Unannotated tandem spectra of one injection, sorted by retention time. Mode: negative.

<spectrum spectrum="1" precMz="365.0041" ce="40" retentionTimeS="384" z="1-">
<mz>240.9927 264.9937 276.9942 278.9854 285.0007 296.9955 304.9949 316.9904 324.9991 344.9898</mz>
<intensity>41.6 73.4 75.1 71.3 50.4 39.3 57.8 44.7 100.0 85.3</intensity>
</spectrum>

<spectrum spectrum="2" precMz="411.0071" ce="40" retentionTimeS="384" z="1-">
<mz>215.8874 226.9955 264.9936 302.9924 310.9991 330.9892 350.9943 370.9995 390.9968 411.0060</mz>
<intensity>29.6 13.1 16.9 31.2 11.4 26.7 48.0 35.6 45.5 100.0</intensity>
</spectrum>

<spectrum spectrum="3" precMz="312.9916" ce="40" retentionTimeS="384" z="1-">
<mz>85.0648 178.9921 197.1548 213.1855 214.8544 244.9821 252.9881 264.9884 272.9989 292.9898</mz>
<intensity>27.4 34.4 29.5 44.8 36.0 33.3 86.8 38.7 100.0 61.7</intensity>
</spectrum>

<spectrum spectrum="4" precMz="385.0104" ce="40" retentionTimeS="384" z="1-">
<mz>112.9846 180.9726 240.9888 248.9606 276.9883 278.9851 304.9810 324.9878 344.9852 364.9811</mz>
<intensity>100.0 14.0 5.1 14.4 5.0 7.8 5.7 8.3 6.7 12.6</intensity>
</spectrum>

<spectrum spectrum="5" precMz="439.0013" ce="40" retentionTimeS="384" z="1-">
<mz>264.9928 266.9899 314.9924 330.9894 338.9928 358.9865 371.2432 378.9917 399.0018 419.0031</mz>
<intensity>39.6 36.5 36.6 37.7 75.5 48.5 50.5 90.3 100.0 99.8</intensity>
</spectrum>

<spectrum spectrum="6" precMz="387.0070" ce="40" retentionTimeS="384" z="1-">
<mz>216.9898 222.9980 240.9894 243.0061 290.9847 306.9907 307.0084 326.9939 346.9967 366.9943</mz>
<intensity>32.3 34.6 36.8 32.5 31.8 32.9 37.1 95.4 75.8 100.0</intensity>
</spectrum>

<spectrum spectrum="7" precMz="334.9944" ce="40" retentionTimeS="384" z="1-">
<mz>170.9868 216.9887 226.9924 228.9889 247.0007 266.9850 274.9931 294.9864 314.9934 334.9911</mz>
<intensity>13.1 12.3 17.2 35.7 17.3 44.4 24.2 47.2 79.3 100.0</intensity>
</spectrum>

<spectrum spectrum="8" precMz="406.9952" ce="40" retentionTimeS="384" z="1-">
<mz>92.9953 214.8690 290.9858 307.0041 318.9873 326.9930 346.9893 366.9936 386.9998 406.9980</mz>
<intensity>12.4 24.4 19.8 19.3 15.9 43.0 37.0 46.1 44.9 100.0</intensity>
</spectrum>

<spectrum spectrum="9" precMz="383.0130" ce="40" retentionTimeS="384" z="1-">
<mz>228.9927 256.9830 274.9980 282.9993 302.9924 314.9929 322.9989 342.9983 363.0031 383.0077</mz>
<intensity>12.9 16.7 15.3 15.1 49.7 25.8 43.4 35.2 51.8 100.0</intensity>
</spectrum>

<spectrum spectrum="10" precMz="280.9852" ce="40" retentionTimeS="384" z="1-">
<mz>116.9948 166.9917 194.9870 204.9889 221.0032 232.9823 240.9884 252.9879 260.9988 280.9886</mz>
<intensity>20.6 12.7 10.2 18.9 14.8 23.2 100.0 11.1 59.1 54.9</intensity>
</spectrum>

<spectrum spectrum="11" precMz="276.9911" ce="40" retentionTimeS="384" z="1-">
<mz>111.0052 140.9948 190.9926 206.9882 209.0026 216.9922 228.9884 236.9944 256.9875 276.9944</mz>
<intensity>11.4 10.2 11.2 13.4 8.5 16.5 32.5 17.2 38.3 100.0</intensity>
</spectrum>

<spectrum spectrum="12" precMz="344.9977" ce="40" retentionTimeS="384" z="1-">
<mz>190.9920 214.2170 228.9885 256.9873 264.9878 276.9940 278.9901 284.9986 305.0025 324.9996</mz>
<intensity>22.8 52.5 36.2 36.5 100.0 38.0 32.8 86.7 73.5 87.1</intensity>
</spectrum>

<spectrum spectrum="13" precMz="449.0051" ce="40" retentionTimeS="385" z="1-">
<mz>214.2013 264.9933 284.9985 305.0057 348.9990 368.9955 388.9949 408.9916 428.9943 449.0113</mz>
<intensity>34.8 32.9 21.9 22.8 19.7 27.5 32.1 35.8 41.6 100.0</intensity>
</spectrum>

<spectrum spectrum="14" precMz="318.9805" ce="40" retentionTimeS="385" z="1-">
<mz>116.9947 118.9915 168.9886 204.9890 232.9839 238.9927 250.9926 259.0008 278.9913 298.9932</mz>
<intensity>26.6 62.3 100.0 26.5 25.4 27.5 22.7 24.8 79.2 60.4</intensity>
</spectrum>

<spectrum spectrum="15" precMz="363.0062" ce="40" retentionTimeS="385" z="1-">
<mz>158.9777 168.9887 217.1266 256.9831 262.9920 283.0016 302.9913 318.9792 322.9918 342.9912</mz>
<intensity>37.3 30.0 18.0 21.3 19.3 25.7 100.0 46.9 84.3 59.5</intensity>
</spectrum>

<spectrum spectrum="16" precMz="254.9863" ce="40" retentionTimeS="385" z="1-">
<mz>92.9946 140.9947 166.9937 178.9922 194.9892 206.9894 214.9926 215.0135 235.0004 254.9896</mz>
<intensity>18.2 7.9 10.7 7.9 13.6 8.6 35.9 6.5 26.3 100.0</intensity>
</spectrum>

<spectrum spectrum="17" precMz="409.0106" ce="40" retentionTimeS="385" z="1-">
<mz>229.0844 273.0745 304.9826 328.9943 340.9839 341.0618 348.9991 368.9900 388.9976 409.0050</mz>
<intensity>24.8 44.1 27.6 21.3 22.3 64.6 22.3 29.2 39.9 100.0</intensity>
</spectrum>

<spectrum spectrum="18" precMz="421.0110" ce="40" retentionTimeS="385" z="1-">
<mz>148.9557 300.9990 320.9925 340.9932 360.9988 374.2451 375.2475 380.9968 401.0044 421.0075</mz>
<intensity>6.4 12.1 8.0 17.0 10.7 100.0 24.6 11.1 13.5 33.1</intensity>
</spectrum>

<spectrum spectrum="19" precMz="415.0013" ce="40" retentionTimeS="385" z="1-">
<mz>216.9868 240.9882 268.9888 314.9937 326.9855 334.9915 354.9957 375.0006 395.0038 415.0055</mz>
<intensity>27.1 17.4 18.7 31.7 23.5 34.5 45.3 55.7 41.3 100.0</intensity>
</spectrum>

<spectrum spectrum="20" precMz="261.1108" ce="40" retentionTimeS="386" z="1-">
<mz>116.9948 193.0862 200.9964 215.1050 217.1207 221.0058 240.9925 241.0123 249.1107 261.1115</mz>
<intensity>7.9 14.4 16.7 16.9 31.8 22.6 53.7 19.2 11.2 100.0</intensity>
</spectrum>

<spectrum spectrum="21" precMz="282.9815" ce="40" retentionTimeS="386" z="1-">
<mz>166.9919 194.9893 202.9924 214.9925 216.9891 223.0023 234.9995 242.9910 254.9901 262.9983</mz>
<intensity>31.1 24.8 21.6 44.0 100.0 25.5 25.0 33.9 34.3 53.4</intensity>
</spectrum>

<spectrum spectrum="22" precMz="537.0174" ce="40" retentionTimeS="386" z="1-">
<mz>276.9940 300.9902 302.9883 352.9813 372.9956 393.0014 413.0031 477.0027 517.0115 537.0106</mz>
<intensity>29.9 62.7 29.5 85.3 72.1 58.9 39.5 31.0 41.8 100.0</intensity>
</spectrum>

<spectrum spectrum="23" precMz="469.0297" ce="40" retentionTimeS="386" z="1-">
<mz>264.9882 284.9966 305.0031 325.0097 345.0191 369.0008 388.9995 409.0044 429.0033 449.0110</mz>
<intensity>97.2 85.6 100.0 72.7 44.8 49.3 42.6 53.4 55.3 79.9</intensity>
</spectrum>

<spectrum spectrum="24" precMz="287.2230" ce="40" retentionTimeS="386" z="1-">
<mz>178.9921 216.1475 216.9892 226.9922 238.9924 247.0008 266.9907 269.2120 285.2073 287.2229</mz>
<intensity>1.8 2.2 3.6 4.7 1.8 4.7 13.5 2.4 1.7 100.0</intensity>
</spectrum>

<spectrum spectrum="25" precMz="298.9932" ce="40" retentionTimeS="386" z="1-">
<mz>116.9947 146.9865 204.9890 213.9440 232.9839 238.9922 259.0009 278.9911 282.9949 298.9970</mz>
<intensity>19.0 51.4 15.5 18.9 16.6 28.1 27.2 72.6 18.5 100.0</intensity>
</spectrum>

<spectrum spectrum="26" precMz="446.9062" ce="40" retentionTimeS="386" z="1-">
<mz>146.9602 174.9554 214.9557 242.9434 243.1035 298.9966 366.9951 386.9985 406.9980 427.0083</mz>
<intensity>46.8 100.0 27.7 47.5 9.1 8.8 9.1 11.1 9.9 13.2</intensity>
</spectrum>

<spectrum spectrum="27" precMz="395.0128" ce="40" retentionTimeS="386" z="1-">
<mz>102.9478 146.9378 190.9281 240.9888 314.9925 327.2172 334.9902 349.2003 354.9967 374.9991</mz>
<intensity>48.4 50.1 57.1 46.4 86.9 69.5 75.7 39.2 85.8 100.0</intensity>
</spectrum>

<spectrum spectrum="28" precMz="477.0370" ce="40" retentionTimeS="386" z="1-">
<mz>213.9729 214.0120 273.0752 326.9926 341.0612 376.9920 396.9910 416.9898 437.0004 456.9954</mz>
<intensity>63.8 44.4 67.0 31.1 100.0 38.8 51.2 51.4 55.8 60.5</intensity>
</spectrum>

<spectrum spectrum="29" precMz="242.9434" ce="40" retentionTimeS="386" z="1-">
<mz>118.9652 146.9602 174.9554 194.9872 202.9911 215.2476 222.9795 223.0017</mz>
<intensity>14.6 71.0 100.0 5.9 12.5 4.2 5.2 8.8</intensity>
</spectrum>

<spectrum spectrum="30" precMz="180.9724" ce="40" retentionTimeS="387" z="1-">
<mz>68.9946 71.0126 89.0232 101.0233 112.9845 132.9896 160.9850 161.0015</mz>
<intensity>5.2 4.6 4.7 5.8 100.0 4.2 4.5 6.3</intensity>
</spectrum>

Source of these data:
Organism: Triticum aestivum
MS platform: Thermo Q Exactive HF-X Orbitrap
Study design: Two high-quality wheat cultivars with different processing quality were compared by untargeted metabolomics of mature grains. The design compares cultivar ZM7698 with ZM22 (the control), with six replicates each, in positive and negative ionisation modes.
Preparation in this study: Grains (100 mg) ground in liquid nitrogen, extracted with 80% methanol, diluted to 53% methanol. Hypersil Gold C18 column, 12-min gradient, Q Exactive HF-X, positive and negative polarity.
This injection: strain: Zhengmai 7698; extract: 80% methanol; material: grain; method: negative polarity, C18
Study: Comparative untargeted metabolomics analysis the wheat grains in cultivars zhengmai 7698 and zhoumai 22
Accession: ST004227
